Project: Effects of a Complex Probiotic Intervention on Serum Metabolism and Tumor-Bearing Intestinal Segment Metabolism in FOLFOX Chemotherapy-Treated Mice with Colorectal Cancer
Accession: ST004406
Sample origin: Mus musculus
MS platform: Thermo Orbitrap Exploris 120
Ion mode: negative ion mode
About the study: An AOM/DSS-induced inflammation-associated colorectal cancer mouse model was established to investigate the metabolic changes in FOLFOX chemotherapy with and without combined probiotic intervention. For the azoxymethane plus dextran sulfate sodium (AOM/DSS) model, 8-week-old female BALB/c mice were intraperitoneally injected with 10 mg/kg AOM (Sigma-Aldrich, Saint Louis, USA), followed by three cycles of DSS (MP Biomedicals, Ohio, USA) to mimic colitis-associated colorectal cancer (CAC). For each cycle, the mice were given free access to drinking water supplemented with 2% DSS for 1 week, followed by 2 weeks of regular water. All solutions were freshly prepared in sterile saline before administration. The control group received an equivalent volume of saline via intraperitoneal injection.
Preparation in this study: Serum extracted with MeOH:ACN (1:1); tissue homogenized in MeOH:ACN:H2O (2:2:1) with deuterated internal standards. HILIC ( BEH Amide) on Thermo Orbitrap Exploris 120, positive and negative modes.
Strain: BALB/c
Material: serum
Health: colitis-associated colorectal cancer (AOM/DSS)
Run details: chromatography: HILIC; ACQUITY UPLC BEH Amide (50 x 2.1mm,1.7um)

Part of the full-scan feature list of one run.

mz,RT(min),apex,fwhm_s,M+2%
277.216,1.74,2.2e5,13,-
820.496,1.74,2.0e5,3,-
80.503,1.74,1.6e5,5,-
844.661,1.74,1.5e5,4,-
214.027,1.76,1.7e6,3,-
256.235,1.76,1.5e6,84,-
134.061,1.76,1.5e6,3,-
819.538,1.76,8.1e5,5,-
878.600,1.76,8.1e5,3,-
572.347,1.76,7.7e5,7,-
216.024,1.76,6.5e5,3,-
577.300,1.76,3.9e5,4,-
744.562,1.76,3.6e5,4,-
660.258,1.76,3.6e5,5,-
192.958,1.76,3.2e5,10,-
488.090,1.76,2.5e5,8,-
654.229,1.76,2.0e5,4,-
205.159,1.76,1.8e5,11,-
215.002,1.76,1.5e5,4,-
188.092,1.77,1.3e6,3,-
182.075,1.77,1.3e6,3,-
84.732,1.77,1.3e6,5,-
219.058,1.77,9.9e5,3,-
189.058,1.77,9.4e5,3,-
701.411,1.77,8.8e5,3,-
721.381,1.77,8.6e5,3,-
816.573,1.77,7.1e5,9,-
139.092,1.77,6.2e5,3,-
253.216,1.77,6.1e5,85,-
129.055,1.77,5.6e5,18,-
685.526,1.77,5.4e5,6,-
73.029,1.77,4.8e5,13,-
866.599,1.77,3.7e5,3,-
652.232,1.77,3.3e5,5,-
84.843,1.77,3.0e5,5,-
325.183,1.77,1.9e5,8,-
304.235,1.77,1.8e5,11,-
117.055,1.78,1.6e6,3,-
181.086,1.78,9.6e5,3,-
843.581,1.78,9.0e5,5,-
184.097,1.78,5.6e5,3,-
706.444,1.78,5.5e5,3,-
208.061,1.78,4.7e5,3,-
303.144,1.78,4.3e5,3,-
162.022,1.78,4.0e5,3,-
84.396,1.78,3.7e5,5,-
429.240,1.78,3.7e5,5,-
232.064,1.78,3.6e5,3,-
936.595,1.78,3.6e5,4,-
835.511,1.78,3.5e5,5,-
520.375,1.78,2.6e5,6,-
901.542,1.78,2.6e5,10,-
821.538,1.78,2.5e5,3,-
87.045,1.78,2.2e5,11,-
151.061,1.78,2.1e5,3,-
750.538,1.79,1.2e6,7,-
393.263,1.79,1.0e6,5,-
912.593,1.79,4.5e5,3,-
975.570,1.79,4.0e5,3,-
673.526,1.79,4.0e5,7,-
859.555,1.79,4.0e5,4,-
83.063,1.79,3.2e5,5,-
130.087,1.79,3.1e5,7,-
227.201,1.79,2.7e5,11,-
629.319,1.80,1.2e6,7,-
1101.654,1.80,1.0e6,4,57
616.469,1.80,9.8e5,4,-
908.562,1.80,5.0e5,3,-
356.097,1.80,4.3e5,4,-
116.972,1.80,3.7e5,9,-
552.307,1.80,3.2e5,6,-
574.344,1.80,2.7e5,6,-
910.578,1.80,2.3e5,7,-
329.151,1.80,2.2e5,16,-
143.034,1.80,2.1e5,4,-
863.637,1.80,2.0e5,4,-
112.015,1.80,2.0e5,13,-
1126.659,1.80,2.0e5,3,-
518.359,1.80,1.7e5,5,-
86.024,1.80,1.7e5,7,-
668.443,1.80,1.5e5,3,-
666.469,1.81,1.9e6,5,10
492.344,1.81,1.6e6,5,-
642.425,1.81,1.6e6,6,30
94.980,1.81,1.4e6,7,-
193.050,1.81,1.2e6,4,-
116.928,1.81,9.9e5,14,-
616.291,1.81,9.5e5,5,-
1099.637,1.81,6.1e5,7,-
796.368,1.81,5.9e5,3,-
435.250,1.81,5.5e5,3,-
636.259,1.81,5.5e5,7,-
113.024,1.81,5.1e5,16,-
632.263,1.81,4.9e5,5,-
634.262,1.81,4.7e5,5,-
187.097,1.81,4.7e5,5,-
684.347,1.81,4.6e5,3,-
457.234,1.81,3.5e5,3,-
669.445,1.81,3.1e5,5,-
159.029,1.81,2.9e5,15,-
536.386,1.81,2.9e5,4,-
517.255,1.81,2.8e5,11,-
638.401,1.81,2.7e5,3,-
865.650,1.81,2.7e5,4,-
628.409,1.81,2.7e5,5,-
614.275,1.81,2.7e5,3,-
660.302,1.81,2.6e5,4,-
656.309,1.81,2.6e5,4,-
516.303,1.81,2.6e5,4,-
914.608,1.81,2.0e5,3,-
638.321,1.81,1.9e5,5,-
1124.645,1.81,1.8e5,3,-
1081.689,1.82,1.5e6,5,47
437.266,1.82,1.3e6,3,-
293.175,1.82,1.1e6,22,-
664.378,1.82,9.9e5,5,-
146.965,1.82,7.8e5,7,-
514.305,1.82,6.9e5,5,-
201.025,1.82,5.9e5,11,-
1105.742,1.82,5.8e5,5,-
618.288,1.82,5.8e5,4,-
99.008,1.82,4.3e5,21,-
1125.711,1.82,4.2e5,3,-
652.454,1.82,3.9e5,5,-
587.357,1.82,3.6e5,4,-
640.410,1.82,3.4e5,5,-
643.309,1.82,3.3e5,4,-
793.576,1.82,3.2e5,3,-
119.017,1.82,3.0e5,9,-
85.029,1.82,2.6e5,12,-
641.414,1.82,2.5e5,6,-
1108.709,1.82,2.4e5,3,-
325.079,1.82,2.2e5,3,-
490.292,1.82,2.2e5,5,-
659.282,1.82,1.9e5,4,-
1079.666,1.83,1.6e6,5,-
544.316,1.83,1.5e6,5,33
1101.713,1.83,1.3e6,3,43
433.234,1.83,1.0e6,4,-
177.040,1.83,6.0e5,12,-
640.335,1.83,5.3e5,5,-
664.452,1.83,5.3e5,5,-
662.360,1.83,4.6e5,5,-
792.336,1.83,4.4e5,3,-
610.371,1.83,4.0e5,7,-
259.012,1.83,3.5e5,5,-
576.284,1.83,3.5e5,4,-
571.334,1.83,3.2e5,5,-
889.698,1.83,3.1e5,5,-
131.071,1.83,2.6e5,3,-
634.370,1.83,2.2e5,3,-
844.604,1.83,2.0e5,5,-
241.216,1.83,1.8e5,12,-
311.167,1.83,1.6e5,9,-
112.051,1.83,1.5e5,9,-
1053.659,1.84,1.9e6,5,41
87.008,1.84,1.7e6,11,-
638.438,1.84,1.5e6,5,-
1075.635,1.84,1.5e6,5,-
273.170,1.84,1.4e6,3,-
1073.624,1.84,1.3e6,6,-
538.350,1.84,1.2e6,5,-
612.259,1.84,9.5e5,4,51
614.395,1.84,8.4e5,5,38
636.302,1.84,7.7e5,5,-
182.012,1.84,6.1e5,3,-
628.232,1.84,6.0e5,4,44
131.034,1.84,4.9e5,13,-
600.328,1.84,4.8e5,5,-
217.061,1.84,4.0e5,8,-
841.560,1.84,3.4e5,3,-
639.277,1.84,3.2e5,4,-
237.061,1.84,3.0e5,11,-
887.681,1.84,2.5e5,7,-
655.250,1.84,2.4e5,3,-
740.362,1.84,2.2e5,6,-
490.329,1.84,2.1e5,4,-
570.337,1.84,2.1e5,5,-
218.005,1.84,2.0e5,9,-
985.656,1.84,1.6e5,3,-
660.347,1.85,1.5e6,4,-
588.259,1.85,6.7e5,3,-
676.321,1.85,6.5e5,5,-
604.232,1.85,5.2e5,3,-
262.059,1.85,5.0e5,3,-
608.355,1.85,4.8e5,3,-
590.255,1.85,4.2e5,3,-
652.279,1.85,4.0e5,4,-
97.040,1.85,3.9e5,10,-
566.345,1.85,3.8e5,3,-
606.231,1.85,3.8e5,3,-
983.642,1.85,3.3e5,3,-
269.113,1.85,3.1e5,3,-
615.280,1.85,2.8e5,3,-
757.389,1.85,2.5e5,3,-
172.957,1.85,2.0e5,6,-
1044.609,1.85,1.8e5,3,-
151.006,1.87,1.3e6,3,-
652.321,1.87,8.4e5,4,-
612.302,1.87,8.0e5,4,46
